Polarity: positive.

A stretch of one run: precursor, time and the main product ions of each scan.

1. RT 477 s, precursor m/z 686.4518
89.0606(2%)
133.0858(3%)
144.0769(1%)
166.0886(1%)
177.1123(2%)
199.1239(1%)
221.1396(1%)
232.1299(1%)
243.1525(1%)
265.1645(1%)
276.1544(1%)
358.2739(1%)
675.4619(1%)
675.9608(1%)
676.4639(1%)
683.9743(8%)
684.4727(8%)
686.4507(100%)

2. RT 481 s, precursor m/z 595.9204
89.0599(47%)
102.0673(9%)
133.0854(51%)
155.0994(9%)
177.1113(46%)
199.1264(17%)
210.1163(11%)
221.1376(15%)
254.1416(11%)
276.1578(13%)
341.3419(8%)
461.2628(12%)
461.7662(10%)
565.3923(10%)
587.4070(45%)
587.9091(47%)
588.4075(13%)
595.9197(100%)

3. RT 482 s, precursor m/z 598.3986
89.0604(3%)
133.0861(2%)
155.0982(1%)
166.0911(1%)
177.1128(2%)
199.1251(1%)
221.1401(1%)
232.1305(1%)
461.2666(1%)
587.4050(2%)
587.9036(1%)
588.4114(1%)
595.9207(4%)
596.4221(3%)
598.3976(100%)

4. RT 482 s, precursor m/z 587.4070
89.0603(100%)
133.0847(93%)
144.0766(38%)
166.0903(58%)
177.1113(63%)
188.1031(73%)
210.1169(81%)
221.1399(44%)
232.1280(47%)
254.1430(75%)
276.1556(35%)
380.2860(34%)
461.2714(62%)
554.3680(33%)
584.3742(62%)
584.8801(63%)
585.3654(32%)
587.4121(43%)

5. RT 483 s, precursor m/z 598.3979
89.0604(2%)
133.0872(1%)
144.0772(1%)
166.0925(1%)
177.1125(1%)
210.1170(1%)
221.1376(1%)
232.1289(1%)
254.1415(1%)
276.1562(1%)
358.2697(1%)
461.2701(1%)
565.3909(1%)
587.4103(2%)
587.9097(1%)
595.9213(4%)
596.4221(4%)
598.3976(100%)

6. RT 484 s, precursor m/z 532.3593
89.0600(3%)
133.0852(4%)
155.0986(1%)
166.0906(1%)
177.1114(4%)
188.1021(1%)
199.1235(1%)
210.1171(1%)
221.1364(1%)
232.1287(1%)
395.2291(1%)
395.7287(1%)
521.3688(3%)
521.8675(2%)
522.3699(1%)
529.8829(1%)
530.3839(2%)
532.3583(100%)

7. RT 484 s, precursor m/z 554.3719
89.0595(2%)
124.0797(1%)
133.0851(3%)
155.1003(1%)
166.0916(1%)
177.1114(1%)
188.1031(1%)
210.1164(1%)
221.1396(1%)
232.1295(1%)
417.2408(2%)
417.7406(1%)
543.3815(3%)
543.8814(2%)
544.3854(1%)
551.8925(2%)
552.3990(2%)
554.3715(100%)

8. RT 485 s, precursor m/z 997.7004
89.0602(1%)
993.7475(2%)
994.7510(1%)
997.7007(100%)

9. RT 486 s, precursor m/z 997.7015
993.6705(1%)
993.7504(2%)
994.6763(1%)
994.7220(1%)
997.7013(100%)

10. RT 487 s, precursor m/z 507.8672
89.0605(100%)
133.0870(85%)
155.1042(24%)
166.0911(38%)
177.1137(33%)
188.1068(24%)
210.1086(17%)
221.1371(48%)
232.1288(20%)
254.1423(48%)
276.1586(24%)
368.3250(22%)
373.2092(62%)
373.7084(34%)
374.2093(18%)
499.3549(68%)
499.8535(51%)
507.8680(33%)

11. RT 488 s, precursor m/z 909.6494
905.6979(1%)
909.6484(100%)

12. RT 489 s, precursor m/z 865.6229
861.6696(1%)
865.6215(100%)

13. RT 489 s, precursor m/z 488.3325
89.0624(2%)
133.0853(2%)
143.0027(1%)
151.0954(1%)
164.1026(1%)
175.1082(1%)
177.1172(1%)
188.1024(1%)
233.1151(1%)
329.1617(1%)
336.7567(1%)
351.1977(2%)
391.0609(1%)
477.3493(1%)
477.8487(1%)
481.2605(1%)
486.3379(1%)
488.3324(100%)

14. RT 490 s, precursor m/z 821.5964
817.6387(1%)
821.5974(100%)

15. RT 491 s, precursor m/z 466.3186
87.0454(2%)
89.0582(5%)
133.0833(6%)
188.0999(3%)
189.1306(2%)
197.1550(2%)
213.0559(3%)
219.1693(2%)
229.1543(3%)
310.3146(4%)
438.1093(3%)
449.4301(2%)
455.3303(2%)
463.3664(3%)
463.4239(5%)
464.3350(3%)
464.5325(3%)
466.3204(100%)

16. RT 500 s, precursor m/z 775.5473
101.0952(39%)
175.1299(28%)
186.1229(39%)
215.1459(27%)
244.1686(44%)
270.7148(19%)
273.1891(27%)
302.2091(26%)
331.2180(17%)
371.2458(19%)
389.2510(31%)
506.3323(19%)
771.5529(35%)
772.0244(17%)
772.5035(20%)
773.4612(20%)
773.5356(100%)
775.5398(33%)

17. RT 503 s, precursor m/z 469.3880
125.0698(1%)
141.1629(1%)
213.1603(1%)
249.3070(1%)
270.2342(1%)
273.0440(1%)
284.8108(1%)
323.0865(1%)
325.1680(1%)
332.9523(1%)
412.0888(1%)
426.4220(1%)
453.9297(1%)
466.5328(19%)
466.8242(1%)
467.3715(1%)
467.5383(8%)
469.3857(100%)

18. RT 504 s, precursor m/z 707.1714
115.0759(17%)
299.0672(12%)
300.0598(10%)
301.0589(12%)
339.3314(12%)
357.0760(10%)
373.1053(17%)
431.0859(10%)
447.1299(16%)
530.8557(12%)
584.4188(11%)
703.4755(29%)
704.4863(44%)
704.5372(24%)
705.4319(14%)
705.4890(26%)
705.6174(12%)
707.1628(100%)

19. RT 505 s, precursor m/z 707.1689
154.1314(9%)
177.1621(8%)
215.1335(9%)
223.0605(11%)
225.0499(11%)
300.0750(14%)
321.3344(8%)
343.9935(10%)
465.2619(8%)
641.4653(8%)
703.4990(23%)
703.6198(10%)
704.4781(14%)
704.5259(12%)
704.6166(10%)
704.8162(10%)
705.4929(21%)
707.1691(100%)

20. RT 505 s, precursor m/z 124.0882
82.0661(2%)
83.0614(4%)
124.0871(100%)

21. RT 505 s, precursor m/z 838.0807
117.0901(7%)
133.1009(10%)
157.1201(6%)
184.0740(6%)
233.1780(9%)
289.1796(7%)
353.7433(8%)
505.3342(8%)
507.4090(6%)
833.9308(8%)
834.2236(6%)
834.5782(16%)
834.6331(12%)
835.0974(15%)
835.5414(17%)
835.5989(29%)
836.5536(15%)
838.0779(100%)

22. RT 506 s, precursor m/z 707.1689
107.0882(7%)
147.1161(8%)
195.1422(8%)
285.0060(13%)
300.0645(7%)
339.3222(8%)
446.1067(9%)
460.3067(7%)
526.4119(8%)
609.5327(7%)
619.4147(7%)
703.4704(17%)
703.5377(30%)
703.9681(9%)
704.4331(13%)
704.5233(26%)
705.4882(23%)
707.1666(100%)

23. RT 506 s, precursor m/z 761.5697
87.0454(9%)
99.0824(8%)
117.0913(10%)
147.1141(6%)
239.1978(7%)
243.1678(7%)
251.1600(7%)
311.2037(6%)
331.7360(6%)
469.3565(6%)
475.2834(8%)
546.3633(6%)
639.3892(6%)
757.5207(10%)
757.5764(6%)
758.5197(9%)
759.5660(15%)
761.5753(100%)

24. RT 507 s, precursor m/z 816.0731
83.0868(37%)
175.1327(32%)
177.1101(30%)
184.0708(30%)
186.1239(32%)
241.1216(32%)
258.1760(31%)
263.1341(33%)
272.1694(44%)
280.0361(30%)
302.2065(32%)
323.2023(33%)
363.2696(47%)
627.9324(35%)
713.5030(33%)
812.4888(46%)
813.5884(100%)
814.5383(97%)

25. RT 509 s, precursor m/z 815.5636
99.0824(3%)
115.0745(3%)
117.0938(7%)
131.0810(3%)
157.1250(3%)
184.0742(5%)
233.1746(6%)
255.1931(3%)
298.1688(3%)
489.3560(3%)
523.3721(3%)
732.9674(3%)
739.5156(3%)
811.5414(4%)
812.5230(4%)
813.0855(9%)
813.5860(11%)
815.5595(100%)

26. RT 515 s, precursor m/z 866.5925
169.2052(6%)
175.1322(6%)
204.1554(10%)
225.0931(4%)
235.1760(5%)
284.2023(5%)
680.0911(5%)
707.4755(5%)
786.1659(5%)
796.8057(5%)
852.5822(5%)
862.5688(5%)
863.6022(13%)
863.6564(20%)
864.1255(10%)
864.5599(8%)
864.6286(14%)
866.5960(100%)

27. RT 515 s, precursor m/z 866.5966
117.0953(6%)
140.1595(4%)
204.1562(7%)
262.2030(4%)
311.3162(5%)
319.1489(4%)
331.2311(4%)
369.2948(5%)
560.4095(4%)
574.4100(5%)
784.7458(5%)
860.8993(4%)
862.5876(9%)
863.5983(6%)
863.6417(11%)
864.6058(15%)
864.6910(7%)
866.5963(100%)

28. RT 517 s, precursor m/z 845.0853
115.0715(4%)
117.0921(12%)
161.1176(6%)
166.1275(10%)
175.1321(6%)
204.1547(4%)
226.1733(6%)
233.1747(10%)
302.2189(5%)
313.2060(5%)
342.2607(4%)
416.3107(4%)
483.3190(4%)
841.5580(5%)
841.6213(4%)
842.6016(17%)
843.5291(4%)
845.0814(100%)

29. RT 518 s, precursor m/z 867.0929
144.0716(8%)
227.1987(9%)
233.1759(12%)
273.1852(7%)
274.1720(7%)
301.1848(10%)
351.2296(7%)
469.5102(8%)
503.3120(10%)
505.8629(6%)
589.8870(7%)
694.9863(6%)
773.6210(9%)
830.7401(7%)
858.8197(7%)
863.6304(10%)
864.6077(32%)
867.0895(100%)

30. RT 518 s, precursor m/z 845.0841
108.0875(6%)
166.1251(5%)
175.1277(8%)
233.1665(5%)
275.1990(5%)
353.2587(4%)
389.2612(8%)
427.9442(4%)
478.8043(4%)
679.4686(4%)
819.5300(4%)
841.6021(10%)
842.0814(6%)
842.5978(12%)
843.1141(4%)
843.4943(4%)
843.5562(17%)
845.0830(100%)

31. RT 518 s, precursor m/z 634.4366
81.0720(100%)
101.0622(65%)
121.0934(60%)
175.1293(60%)
233.1736(100%)
234.8314(62%)
254.1011(60%)
257.8316(75%)
295.2219(54%)
296.2619(60%)
302.2066(54%)
308.2376(56%)
366.2224(65%)
387.2369(75%)
445.2957(54%)
481.1039(71%)
577.5084(67%)
631.4649(96%)

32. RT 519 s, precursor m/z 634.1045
99.0784(57%)
173.1295(32%)
201.1396(40%)
210.2520(36%)
215.1460(33%)
303.2385(34%)
395.3625(41%)
415.3009(74%)
447.2918(42%)
457.2832(44%)
463.3295(45%)
474.2789(35%)
557.4292(32%)
630.4651(37%)
631.4246(66%)
631.4617(100%)
631.5414(53%)
632.4291(69%)

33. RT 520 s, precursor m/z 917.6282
153.0667(8%)
177.1070(8%)
233.1699(12%)
233.1905(15%)
261.1599(7%)
275.2733(11%)
285.3013(11%)
311.2881(7%)
367.2963(8%)
423.3721(9%)
635.4447(7%)
645.4294(8%)
677.9904(12%)
734.0158(8%)
746.5410(8%)
913.6177(8%)
915.6730(15%)
917.6334(100%)

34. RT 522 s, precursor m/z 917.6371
176.1314(10%)
222.1279(10%)
226.1632(11%)
233.1692(10%)
244.1719(13%)
247.9315(17%)
301.1648(10%)
302.2073(9%)
459.5553(10%)
523.9645(9%)
565.9652(9%)
589.4018(10%)
589.4440(12%)
702.5280(10%)
776.2954(9%)
913.6228(18%)
915.5248(10%)
917.6323(100%)

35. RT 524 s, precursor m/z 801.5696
162.9069(8%)
218.1561(9%)
235.1607(11%)
267.1610(11%)
381.2088(8%)
438.2718(10%)
519.3958(8%)
557.4542(8%)
573.7053(9%)
603.4642(8%)
615.4254(8%)
746.1581(12%)
752.1431(10%)
784.5482(8%)
797.4741(14%)
798.5790(20%)
799.6006(11%)
801.5750(100%)

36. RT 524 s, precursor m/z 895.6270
109.0988(49%)
117.0923(100%)
147.1263(54%)
157.1007(40%)
175.1324(58%)
204.1522(69%)
296.2548(36%)
510.6733(45%)
551.2050(37%)
572.4457(63%)
704.9144(65%)
711.5745(36%)
726.5059(45%)
731.5203(44%)
892.6503(41%)
893.1329(82%)
893.2218(46%)
893.6404(62%)

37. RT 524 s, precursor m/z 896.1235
109.0850(14%)
117.0875(15%)
181.1548(13%)
210.0880(13%)
237.1565(14%)
281.2418(14%)
317.1880(15%)
374.8181(15%)
469.1769(15%)
481.3424(18%)
597.3952(14%)
601.4079(14%)
768.5289(16%)
819.2007(16%)
828.0250(13%)
893.5543(13%)
893.6540(44%)
896.1133(100%)

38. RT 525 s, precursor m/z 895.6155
101.0763(7%)
132.0969(5%)
149.0963(5%)
175.1408(5%)
184.8823(4%)
233.1632(4%)
238.1555(4%)
259.9010(4%)
282.3109(5%)
472.2141(4%)
665.4534(5%)
675.4136(4%)
816.5579(7%)
876.2344(4%)
891.6883(6%)
893.1464(7%)
893.9334(5%)
895.6132(100%)

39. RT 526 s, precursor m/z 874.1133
117.0947(9%)
157.1246(12%)
204.1537(8%)
233.1693(8%)
291.2163(10%)
302.2173(8%)
311.1472(9%)
313.2372(7%)
351.2374(7%)
398.3184(7%)
407.2961(8%)
466.3242(7%)
870.5503(7%)
871.1299(13%)
871.5903(9%)
872.1200(11%)
872.5967(20%)
874.1030(100%)

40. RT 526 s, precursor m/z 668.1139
117.0642(32%)
145.1067(34%)
184.0748(31%)
185.1153(42%)
223.1355(31%)
284.8130(37%)
308.2919(37%)
401.2826(29%)
416.2774(35%)
503.3158(29%)
514.3450(35%)
614.9290(33%)
662.7510(39%)
664.4223(39%)
665.0560(35%)
665.4590(63%)
666.4443(100%)
668.1159(84%)

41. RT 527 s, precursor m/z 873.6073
99.0836(15%)
101.0952(7%)
108.0845(9%)
117.0916(12%)
127.0695(4%)
159.1389(5%)
175.1323(10%)
233.1737(7%)
273.1998(5%)
285.2088(6%)
291.2181(8%)
483.3496(4%)
820.5301(4%)
870.4230(4%)
870.6393(4%)
871.1091(7%)
871.6198(10%)
873.6017(100%)

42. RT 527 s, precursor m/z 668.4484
108.0851(22%)
117.0886(33%)
149.1396(18%)
177.1188(18%)
207.1941(22%)
211.2078(18%)
229.1474(22%)
233.1753(18%)
323.6925(28%)
389.2926(19%)
439.2772(22%)
460.2606(18%)
465.6867(20%)
619.4288(22%)
664.9913(29%)
665.4806(35%)
666.4741(37%)
668.4485(100%)

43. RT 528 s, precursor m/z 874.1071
99.0803(5%)
117.0896(6%)
175.1353(4%)
226.1676(4%)
233.1763(5%)
291.2143(4%)
293.1941(5%)
354.9890(3%)
403.2771(4%)
737.5037(3%)
795.5393(4%)
838.6538(3%)
870.6201(7%)
871.1108(9%)
871.4871(3%)
871.5535(5%)
871.5980(5%)
874.1017(100%)

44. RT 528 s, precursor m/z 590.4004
87.0431(11%)
117.0906(9%)
159.1182(13%)
175.1335(11%)
176.8127(9%)
191.1312(6%)
215.1437(9%)
264.2681(7%)
281.2301(7%)
282.2892(7%)
321.2437(9%)
389.2624(7%)
412.3725(6%)
470.3257(7%)
570.7723(8%)
587.5501(100%)
588.5609(37%)
590.3968(34%)

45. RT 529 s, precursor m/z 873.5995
119.1022(2%)
137.1103(2%)
159.1409(3%)
231.1590(3%)
233.1768(2%)
262.1947(4%)
289.1812(2%)
291.7198(2%)
302.7193(3%)
309.2351(2%)
465.2932(3%)
622.4406(2%)
679.4566(4%)
869.3657(3%)
870.1158(3%)
871.1220(7%)
871.6213(8%)
873.6039(100%)

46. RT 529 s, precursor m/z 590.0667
117.0905(7%)
133.0859(7%)
170.1090(6%)
202.9012(6%)
213.1000(6%)
215.1425(6%)
240.8784(6%)
244.1731(6%)
251.1514(6%)
281.2983(11%)
294.9686(6%)
309.0055(7%)
413.3601(6%)
466.3000(8%)
559.8950(6%)
587.5446(100%)
588.5508(36%)
590.0705(34%)

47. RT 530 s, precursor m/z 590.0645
117.0918(16%)
127.1160(11%)
137.1014(12%)
157.0945(11%)
159.1306(11%)
186.1187(12%)
189.1275(19%)
195.8036(12%)
196.1384(11%)
271.1115(11%)
380.2291(11%)
381.3705(11%)
586.4735(14%)
587.4266(13%)
587.5477(100%)
588.4332(12%)
588.5508(49%)
590.0657(50%)

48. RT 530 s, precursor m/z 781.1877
115.0788(11%)
117.0885(10%)
233.1728(7%)
298.0884(8%)
357.0701(17%)
371.1129(8%)
372.0900(9%)
373.0979(19%)
447.1170(8%)
505.1093(8%)
742.2222(8%)
776.2243(8%)
776.8638(8%)
777.5871(11%)
778.5201(13%)
779.2528(9%)
779.5286(10%)
781.1924(100%)

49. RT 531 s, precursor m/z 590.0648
215.1516(14%)
234.1993(10%)
244.1608(8%)
247.8380(8%)
263.1616(8%)
264.2602(9%)
285.1378(7%)
367.9661(8%)
424.8303(6%)
428.7792(8%)
438.7767(11%)
440.2754(7%)
498.3958(8%)
587.4047(12%)
587.5513(100%)
587.8039(7%)
588.5591(26%)
590.0610(54%)

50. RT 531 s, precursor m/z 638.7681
108.0826(9%)
121.0600(8%)
137.1069(10%)
151.1104(9%)
157.1126(9%)
215.1611(19%)
219.8133(11%)
233.1808(14%)
253.8517(10%)
282.2773(9%)
287.1946(9%)
292.8763(12%)
348.2073(10%)
361.2408(8%)
635.3893(10%)
636.3128(8%)
636.4307(20%)
638.7607(100%)

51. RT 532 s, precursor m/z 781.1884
206.1376(10%)
209.0748(11%)
225.0432(20%)
286.8614(12%)
300.0607(27%)
301.0594(19%)
305.8683(11%)
328.7745(13%)
356.0690(12%)
357.0651(10%)
371.0998(15%)
372.1206(12%)
373.1003(14%)
447.1209(14%)
600.4749(10%)
653.7802(13%)
779.5182(11%)
781.1907(100%)

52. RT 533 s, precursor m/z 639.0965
87.0412(10%)
131.0820(15%)
195.8043(10%)
212.1293(10%)
213.1392(9%)
260.2016(12%)
282.2792(12%)
315.8640(9%)
379.3245(12%)
399.2327(11%)
407.0261(10%)
489.2986(9%)
505.3201(11%)
634.4293(10%)
636.4350(9%)
637.4357(10%)
637.4989(11%)
639.0979(100%)

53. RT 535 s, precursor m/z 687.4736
108.0847(18%)
113.0577(13%)
117.0890(23%)
162.0561(11%)
175.1324(11%)
181.0938(11%)
190.8979(15%)
214.1523(29%)
244.1658(11%)
269.1776(12%)
348.8100(15%)
563.3689(16%)
600.8872(12%)
658.4368(11%)
684.5915(11%)
684.9638(13%)
685.8423(11%)
687.4646(100%)

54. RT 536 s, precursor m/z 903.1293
115.0775(13%)
199.1348(12%)
273.0393(11%)
273.2083(11%)
291.2191(18%)
331.2249(14%)
396.2875(13%)
633.1758(12%)
730.4833(10%)
813.0015(11%)
870.6329(12%)
897.8541(11%)
899.6311(20%)
900.1594(15%)
900.6133(21%)
901.5638(13%)
901.6216(21%)
903.1276(100%)

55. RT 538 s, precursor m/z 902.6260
98.0656(5%)
101.0730(4%)
137.1042(7%)
166.1297(5%)
175.0943(5%)
176.1378(5%)
291.2181(4%)
294.1255(5%)
342.7567(6%)
349.7625(4%)
657.4807(5%)
794.8470(4%)
895.2401(7%)
898.5970(8%)
899.6363(7%)
900.6501(11%)
901.0927(5%)
902.6261(100%)

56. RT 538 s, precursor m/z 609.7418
81.0297(6%)
95.0905(8%)
117.0917(10%)
157.1225(10%)
232.2155(7%)
233.1824(11%)
272.1728(7%)
273.1908(13%)
326.3017(7%)
369.2344(7%)
407.3815(7%)
433.2976(9%)
469.3230(8%)
567.3301(10%)
606.4066(11%)
606.5993(12%)
607.4017(19%)
609.7444(100%)

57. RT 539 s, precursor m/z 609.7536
99.0830(46%)
117.0724(37%)
195.8077(39%)
206.1380(45%)
261.2243(45%)
273.1878(38%)
274.9305(50%)
291.2140(39%)
306.9498(42%)
429.2794(64%)
445.2895(39%)
481.2405(37%)
563.3734(38%)
567.2556(37%)
589.5383(47%)
606.4142(82%)
606.6038(100%)
607.4016(80%)

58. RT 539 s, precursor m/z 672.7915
99.0776(39%)
117.0924(45%)
175.1319(35%)
190.8625(39%)
224.1758(34%)
233.1768(55%)
245.1519(31%)
273.1843(31%)
298.1498(49%)
331.1935(35%)
402.7571(34%)
501.2389(37%)
553.8775(36%)
628.4953(35%)
670.3297(34%)
670.5777(75%)
671.1029(31%)
672.7873(100%)

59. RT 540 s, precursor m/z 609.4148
99.0796(10%)
115.0737(12%)
129.0463(7%)
186.1218(6%)
215.1478(10%)
344.0053(12%)
379.2361(7%)
380.7405(7%)
423.3588(8%)
498.5247(8%)
503.3791(9%)
538.8115(8%)
585.5091(9%)
588.5463(7%)
606.5831(9%)
607.4011(11%)
607.5118(8%)
609.4172(100%)

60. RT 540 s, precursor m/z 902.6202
175.1342(8%)
229.1403(4%)
234.1815(4%)
284.2090(3%)
291.2124(4%)
327.2812(4%)
622.4273(3%)
626.4721(4%)
737.5262(4%)
766.4963(4%)
854.6398(4%)
898.6303(4%)
899.1589(6%)
899.6211(4%)
899.6750(5%)
900.1407(5%)
900.6392(9%)
902.6245(100%)

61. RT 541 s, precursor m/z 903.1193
87.0442(8%)
123.0960(4%)
137.1052(5%)
213.1077(5%)
233.1773(6%)
267.1658(4%)
284.2811(5%)
287.1693(7%)
309.2850(5%)
313.7364(6%)
439.9424(4%)
487.3308(5%)
558.4198(4%)
818.5489(4%)
899.6705(8%)
900.1506(7%)
900.4771(5%)
903.1273(100%)

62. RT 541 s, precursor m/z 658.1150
101.0718(9%)
133.0906(15%)
141.0963(10%)
175.1242(8%)
215.1358(10%)
248.1611(8%)
282.8857(8%)
293.2116(8%)
361.2133(15%)
379.2442(11%)
403.2632(10%)
435.9834(9%)
447.2842(11%)
499.2989(9%)
616.4484(11%)
654.5900(8%)
655.4996(21%)
658.1074(100%)

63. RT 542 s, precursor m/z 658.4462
108.0876(9%)
117.0895(23%)
137.1059(18%)
168.1275(7%)
215.1480(11%)
267.1764(10%)
273.2001(8%)
288.6998(10%)
293.1576(9%)
401.2354(9%)
403.2409(11%)
447.3008(8%)
621.4028(8%)
653.5988(8%)
654.7733(8%)
655.5200(10%)
655.9559(11%)
658.4426(100%)

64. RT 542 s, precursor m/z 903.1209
99.0791(4%)
115.0767(6%)
177.1103(9%)
184.0705(6%)
237.1095(4%)
272.1582(4%)
295.2087(4%)
316.2096(4%)
389.2491(4%)
432.9992(5%)
453.1982(4%)
505.3417(7%)
563.3804(7%)
691.9365(4%)
899.0861(4%)
900.1427(8%)
900.6380(8%)
903.1248(100%)

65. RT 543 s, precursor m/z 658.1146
99.0790(7%)
186.1262(11%)
208.9191(7%)
215.1392(7%)
237.0880(7%)
275.1684(7%)
283.3001(9%)
321.0159(8%)
385.2933(8%)
403.2441(21%)
433.2272(7%)
447.2823(15%)
505.3290(8%)
641.4932(7%)
655.4795(14%)
655.9261(7%)
656.5084(7%)
658.1069(100%)

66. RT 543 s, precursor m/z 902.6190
75.0459(5%)
81.0315(5%)
101.0948(5%)
233.1777(7%)
259.8598(9%)
264.1859(5%)
303.1502(6%)
309.2727(6%)
447.3147(7%)
448.2994(5%)
717.4473(5%)
819.0825(4%)
846.9221(5%)
899.6331(6%)
900.1553(14%)
900.6442(6%)
901.1097(8%)
902.6290(100%)

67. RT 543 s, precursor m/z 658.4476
87.0433(8%)
101.0963(10%)
108.0763(6%)
117.0946(8%)
175.1312(10%)
206.1457(7%)
277.1809(6%)
311.1905(6%)
364.7460(5%)
403.2401(7%)
460.4575(6%)
492.9426(6%)
521.3284(9%)
597.0178(6%)
607.4106(6%)
654.9863(8%)
655.5018(6%)
658.4425(100%)

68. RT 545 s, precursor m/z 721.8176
107.0874(15%)
126.0555(15%)
149.1369(18%)
184.0700(18%)
188.9281(15%)
195.1444(20%)
224.1706(18%)
233.1731(33%)
404.2672(15%)
485.8520(25%)
496.7779(15%)
668.7247(18%)
672.7952(16%)
704.6895(16%)
718.8197(23%)
719.3374(19%)
719.5771(17%)
721.8271(100%)

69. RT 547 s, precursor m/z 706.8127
115.0754(33%)
166.1270(30%)
195.1440(27%)
203.0511(35%)
229.8275(29%)
233.1769(40%)
239.1461(27%)
267.1826(27%)
273.1933(30%)
291.2095(62%)
350.2167(27%)
390.3051(31%)
439.3070(31%)
561.3589(28%)
569.8634(26%)
703.5387(59%)
704.4747(45%)
706.8135(100%)

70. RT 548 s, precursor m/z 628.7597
101.0939(12%)
108.0870(13%)
143.1075(11%)
175.1318(15%)
185.1181(11%)
190.8994(14%)
195.7975(12%)
203.1284(11%)
217.1182(11%)
247.8385(12%)
286.1720(11%)
324.7097(13%)
331.7491(10%)
445.2585(11%)
595.4315(12%)
625.4465(13%)
626.4618(14%)
628.7626(100%)

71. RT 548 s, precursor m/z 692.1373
108.0849(17%)
117.0917(16%)
126.0625(16%)
157.1159(22%)
166.1252(20%)
190.9036(31%)
231.1540(16%)
244.1637(17%)
247.8313(21%)
449.2726(29%)
643.1174(21%)
687.0159(23%)
688.4954(28%)
689.0336(22%)
689.4974(20%)
689.5447(18%)
690.5042(23%)
692.1308(100%)

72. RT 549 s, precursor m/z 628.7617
81.0321(17%)
117.0916(20%)
175.1336(33%)
183.1754(11%)
190.9030(39%)
195.8057(12%)
215.1572(12%)
248.1612(11%)
293.8784(11%)
310.2758(13%)
323.7339(12%)
325.2175(12%)
525.8447(17%)
561.3876(12%)
622.4249(13%)
625.4487(13%)
626.6025(13%)
628.7571(100%)

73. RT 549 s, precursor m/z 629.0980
79.0644(7%)
87.0420(8%)
95.0499(9%)
135.0033(7%)
166.1276(8%)
190.9029(11%)
200.8695(8%)
215.1461(7%)
233.1893(9%)
239.1230(7%)
271.8817(7%)
293.1690(13%)
300.0616(7%)
563.3994(8%)
621.4182(11%)
625.9780(11%)
627.4021(8%)
629.0945(100%)

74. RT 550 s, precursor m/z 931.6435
138.1109(8%)
217.1792(6%)
244.1704(7%)
261.1303(6%)
262.2012(7%)
277.1196(7%)
285.0286(6%)
320.2376(5%)
411.3036(5%)
416.8211(5%)
577.8935(6%)
600.8365(6%)
679.4658(9%)
823.8304(5%)
927.6486(8%)
928.6575(8%)
929.6479(11%)
931.6429(100%)
